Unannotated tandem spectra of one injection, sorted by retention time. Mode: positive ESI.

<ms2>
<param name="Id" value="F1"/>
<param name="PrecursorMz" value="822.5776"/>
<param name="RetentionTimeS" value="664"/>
<mz>101.0691 121.1002 123.0908 124.0851 125.0819 126.0646 183.0409 232.9305 239.2341 261.2198 313.2744 335.2565 443.2594 463.2270 573.4880 574.4917 575.4950</mz>
<ab>64 30 124 999 289 116 60 38 67 53 61 37 75 43 949 419 96</ab>
</ms2>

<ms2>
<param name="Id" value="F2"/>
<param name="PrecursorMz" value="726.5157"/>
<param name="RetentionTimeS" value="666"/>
<mz>95.0841 109.1007 121.1000 135.1160 148.9963 150.0003 183.0399 261.2187 263.2344 265.2510 335.2581 337.2729 339.2880 575.4959 596.4717 597.4823 598.4863 599.5036 600.5074 601.5111 723.4866 724.4862</mz>
<ab>48 36 38 59 276 34 75 53 58 36 42 67 40 67 45 250 86 999 412 98 254 64</ab>
</ms2>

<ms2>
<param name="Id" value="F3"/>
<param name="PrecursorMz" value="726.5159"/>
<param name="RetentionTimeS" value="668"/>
<mz>81.0694 95.0858 109.0994 121.1000 135.1145 148.9958 183.0402 261.2216 263.2352 265.2533 335.2609 337.2705 339.2907 575.4918 596.4717 597.4812 598.4906 599.5043 600.5078 601.5087 723.4857 724.4843</mz>
<ab>32 53 49 38 54 272 76 57 61 44 43 55 65 82 41 316 85 999 420 99 280 73</ab>
</ms2>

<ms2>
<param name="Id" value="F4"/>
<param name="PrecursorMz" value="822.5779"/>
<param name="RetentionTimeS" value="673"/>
<mz>98.0719 101.0734 123.0888 124.0849 125.0823 126.0647 135.1163 183.0398 239.2375 313.2700 335.2587 443.2522 573.4877 574.4895 575.5027</mz>
<ab>33 45 124 756 299 97 36 58 36 36 39 48 999 399 70</ab>
</ms2>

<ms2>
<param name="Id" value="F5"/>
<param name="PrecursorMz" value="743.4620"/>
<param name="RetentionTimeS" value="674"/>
<mz>121.1011 148.9955 167.0088 170.9770 184.0706 301.2093 323.1931 465.2397 466.2385 467.2582 487.2196 595.4694 597.4902 599.5020 600.5084 617.4506 618.4525 619.4706 620.4764 621.4847 622.4892 743.4612</mz>
<ab>42 811 37 73 42 62 47 203 53 56 109 35 89 490 177 36 37 126 49 632 128 999</ab>
</ms2>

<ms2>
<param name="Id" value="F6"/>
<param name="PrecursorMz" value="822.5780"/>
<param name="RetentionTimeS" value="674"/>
<mz>101.0678 123.0893 124.0858 125.0816 126.0648 183.0415 239.2337 288.9548 313.2722 335.2613 443.2545 573.4877 574.4927 575.4877</mz>
<ab>55 56 899 239 116 61 50 30 42 38 86 999 353 37</ab>
</ms2>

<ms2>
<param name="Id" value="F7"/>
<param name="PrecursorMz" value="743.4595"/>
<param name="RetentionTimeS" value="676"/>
<mz>121.0990 135.1150 148.9956 167.0072 170.9783 301.2132 323.1961 443.2532 465.2347 466.2362 467.2525 487.2202 488.2236 573.4855 597.4896 599.5041 600.5074 619.4698 621.4875 622.4907 639.5054 743.4617</mz>
<ab>39 36 949 39 57 63 48 39 180 35 53 66 54 79 71 606 193 107 665 155 43 999</ab>
</ms2>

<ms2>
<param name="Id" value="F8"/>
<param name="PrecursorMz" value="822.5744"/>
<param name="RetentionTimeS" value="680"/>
<mz>101.0710 123.0884 124.0855 125.0806 126.0658 183.0421 443.2555 527.1766 573.4879 574.4894 575.4962 599.5212</mz>
<ab>84 128 896 220 135 77 108 42 999 449 63 53</ab>
</ms2>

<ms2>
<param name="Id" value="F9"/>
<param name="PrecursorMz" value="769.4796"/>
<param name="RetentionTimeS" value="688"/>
<mz>170.9788 184.0741 195.0050 325.2092 465.2387 487.2212 599.4947 767.4594 769.4771</mz>
<ab>39 76 40 38 59 123 39 92 999</ab>
</ms2>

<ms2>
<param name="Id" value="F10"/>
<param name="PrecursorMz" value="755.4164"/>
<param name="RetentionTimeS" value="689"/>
<mz>95.0839 183.0420 184.0709 189.0031 225.0412 239.2364 243.0526 279.0865 281.0833 313.2690 335.1498 337.1487 573.4882 574.4943</mz>
<ab>51 64 65 78 84 70 30 85 42 69 199 54 999 277</ab>
</ms2>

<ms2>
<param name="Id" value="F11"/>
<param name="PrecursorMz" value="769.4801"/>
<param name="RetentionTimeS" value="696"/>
<mz>170.9786 184.0756 323.1938 327.2303 465.2365 487.2171 489.2401 491.2578 573.4807 574.4866 767.4657 769.4777</mz>
<ab>70 43 100 73 42 62 49 44 39 35 60 999</ab>
</ms2>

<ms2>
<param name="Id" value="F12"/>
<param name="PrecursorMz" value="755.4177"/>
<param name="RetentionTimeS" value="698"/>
<mz>183.0426 189.0009 190.9968 193.0499 225.0420 227.0366 261.2168 279.0903 281.0877 313.2686 335.1506 336.1526 337.1480 573.4890 574.4896 753.4840</mz>
<ab>86 75 83 43 216 105 46 126 74 65 281 71 88 999 197 47</ab>
</ms2>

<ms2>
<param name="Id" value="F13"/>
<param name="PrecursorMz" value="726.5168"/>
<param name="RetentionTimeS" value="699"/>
<mz>109.0982 135.1162 148.9963 183.0390 261.2191 265.2508 335.2555 339.2919 467.2448 574.4892 575.4943 596.4781 597.4757 598.4904 599.5032 600.5060 601.5092 685.4387 686.4380 722.4719 723.4851 724.4879</mz>
<ab>47 57 453 133 65 47 65 46 44 60 142 89 247 77 999 344 103 121 45 51 336 109</ab>
</ms2>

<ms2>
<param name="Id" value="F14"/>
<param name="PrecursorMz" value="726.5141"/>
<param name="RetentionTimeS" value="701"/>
<mz>135.1140 148.9965 149.9980 183.0390 261.2228 265.2525 335.2591 339.2887 574.4971 575.4946 576.4958 596.4748 597.4763 598.4784 599.5044 600.5064 601.5106 685.4379 686.4405 722.4777 723.4861 724.4871</mz>
<ab>51 402 50 79 72 68 97 108 54 146 51 91 303 93 999 470 116 176 61 51 383 68</ab>
</ms2>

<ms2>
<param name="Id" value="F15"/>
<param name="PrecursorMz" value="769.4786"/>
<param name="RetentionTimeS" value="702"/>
<mz>184.0759 323.1943 327.2221 465.2387 467.2536 487.2184 488.2242 767.4570 769.4762</mz>
<ab>55 62 51 58 32 102 31 49 999</ab>
</ms2>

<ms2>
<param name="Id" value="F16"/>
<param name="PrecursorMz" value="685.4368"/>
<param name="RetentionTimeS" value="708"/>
<mz>685.4365</mz>
<ab>999</ab>
</ms2>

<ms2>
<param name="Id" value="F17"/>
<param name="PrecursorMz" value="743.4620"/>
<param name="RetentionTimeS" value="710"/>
<mz>95.0837 135.1167 148.9959 167.0061 170.9806 301.2137 323.1949 465.2386 466.2431 467.2552 469.2755 487.2182 487.2789 488.2243 598.4841 599.5046 600.5101 619.4718 621.4866 622.4887 639.4942 743.4605</mz>
<ab>23 29 691 64 22 61 41 160 46 22 24 115 26 51 22 351 89 62 476 110 32 999</ab>
</ms2>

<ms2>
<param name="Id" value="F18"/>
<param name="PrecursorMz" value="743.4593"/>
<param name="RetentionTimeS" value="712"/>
<mz>121.1002 135.1162 148.9955 167.0069 170.9783 301.2105 302.2186 323.1941 443.2484 465.2392 466.2396 467.2473 469.2674 487.2197 487.2720 599.5033 600.5059 619.4734 621.4852 622.4887 639.4938 743.4610</mz>
<ab>43 31 649 49 39 81 23 61 40 178 52 27 38 77 26 324 72 66 410 82 33 999</ab>
</ms2>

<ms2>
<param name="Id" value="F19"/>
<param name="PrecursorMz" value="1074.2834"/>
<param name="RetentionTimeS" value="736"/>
<mz>309.2803 310.2771 1071.2916 1074.2784</mz>
<ab>111 65 35 999</ab>
</ms2>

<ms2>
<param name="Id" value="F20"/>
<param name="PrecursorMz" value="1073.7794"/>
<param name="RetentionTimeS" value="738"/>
<mz>309.2754 1071.7909 1073.7789</mz>
<ab>217 66 999</ab>
</ms2>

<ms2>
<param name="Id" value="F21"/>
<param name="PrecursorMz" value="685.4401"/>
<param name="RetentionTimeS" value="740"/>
<mz>683.4413 685.4344</mz>
<ab>54 999</ab>
</ms2>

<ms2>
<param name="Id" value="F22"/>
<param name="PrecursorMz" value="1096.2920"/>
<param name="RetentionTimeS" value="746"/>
<mz>309.2731 310.2773 1096.2974</mz>
<ab>64 55 999</ab>
</ms2>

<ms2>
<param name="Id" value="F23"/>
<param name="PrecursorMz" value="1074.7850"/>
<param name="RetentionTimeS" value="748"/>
<mz>309.2819 310.2757 1074.7861</mz>
<ab>155 48 999</ab>
</ms2>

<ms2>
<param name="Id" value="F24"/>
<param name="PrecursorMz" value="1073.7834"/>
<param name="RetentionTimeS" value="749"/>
<mz>309.2760 1073.7797</mz>
<ab>153 999</ab>
</ms2>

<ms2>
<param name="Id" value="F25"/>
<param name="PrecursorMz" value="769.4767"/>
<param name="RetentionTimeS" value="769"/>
<mz>170.9791 327.2246 465.2378 469.2636 487.2191 767.4789 769.4736</mz>
<ab>60 69 57 45 107 43 999</ab>
</ms2>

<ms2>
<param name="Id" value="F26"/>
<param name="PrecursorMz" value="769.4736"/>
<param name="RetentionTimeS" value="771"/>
<mz>148.9967 170.9760 323.1944 327.2223 465.2415 467.2642 487.2186 767.4540 769.4742</mz>
<ab>62 48 98 105 85 49 112 113 999</ab>
</ms2>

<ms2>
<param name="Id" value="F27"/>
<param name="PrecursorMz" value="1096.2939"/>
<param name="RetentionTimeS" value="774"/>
<mz>309.2763 1096.2955</mz>
<ab>117 999</ab>
</ms2>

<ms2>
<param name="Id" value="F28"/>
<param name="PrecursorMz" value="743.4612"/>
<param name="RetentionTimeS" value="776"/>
<mz>121.0991 148.9961 167.0046 170.9794 265.2539 301.2107 323.1949 443.2434 465.2372 466.2337 487.2181 595.4721 599.5035 600.5056 617.4484 619.4630 621.4867 622.4883 743.4601</mz>
<ab>21 305 44 45 24 72 64 22 184 26 83 22 138 29 34 30 260 64 999</ab>
</ms2>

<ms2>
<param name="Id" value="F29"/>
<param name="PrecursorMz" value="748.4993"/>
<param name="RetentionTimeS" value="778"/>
<mz>95.0847 121.0996 148.9962 167.0065 265.2464 465.2359 466.2451 467.2454 469.2643 599.5022 600.5101 601.5007 619.4685 620.4772 621.4869 622.4870 623.4939 744.4655 745.4693 746.4745 748.4971</mz>
<ab>62 50 999 53 46 149 53 38 75 365 147 51 74 39 890 375 100 74 269 132 427</ab>
</ms2>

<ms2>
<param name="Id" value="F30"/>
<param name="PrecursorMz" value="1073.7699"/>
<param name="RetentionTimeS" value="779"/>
<mz>309.2792 1073.7805</mz>
<ab>126 999</ab>
</ms2>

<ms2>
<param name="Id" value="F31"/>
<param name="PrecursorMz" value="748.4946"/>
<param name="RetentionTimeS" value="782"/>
<mz>121.1046 135.1155 148.9958 149.9999 167.0057 465.2410 599.5027 600.5065 601.5115 619.4677 620.4662 621.4855 622.4874 623.4871 639.4969 709.3826 710.3801 711.3980 744.4669 745.4703 746.4784 748.4948</mz>
<ab>31 63 999 34 77 117 248 77 57 58 40 880 263 48 45 141 44 61 55 319 92 354</ab>
</ms2>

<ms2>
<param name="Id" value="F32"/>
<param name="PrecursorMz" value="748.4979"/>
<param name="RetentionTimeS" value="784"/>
<mz>148.9956 167.0049 465.2368 466.2368 467.2480 469.2661 599.5006 600.5068 619.4798 620.4651 621.4877 622.4847 623.4880 639.4968 709.3784 710.3817 711.3793 744.4670 745.4714 746.4665 748.4990</mz>
<ab>999 97 122 37 38 57 264 118 55 42 662 237 68 33 370 186 133 59 323 78 386</ab>
</ms2>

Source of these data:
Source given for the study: food metagenome
Instrument: maXis
Sample: method: C18 reverse phase UHPLC, maXis Impact HD, ESI positive, LC-MS/MS; extract: ethanol-water (19:1); material: pomegranate; food source: plant
Project: GFOP - Food - Italy - Italy plate1
Tags: food, Italy
MassIVE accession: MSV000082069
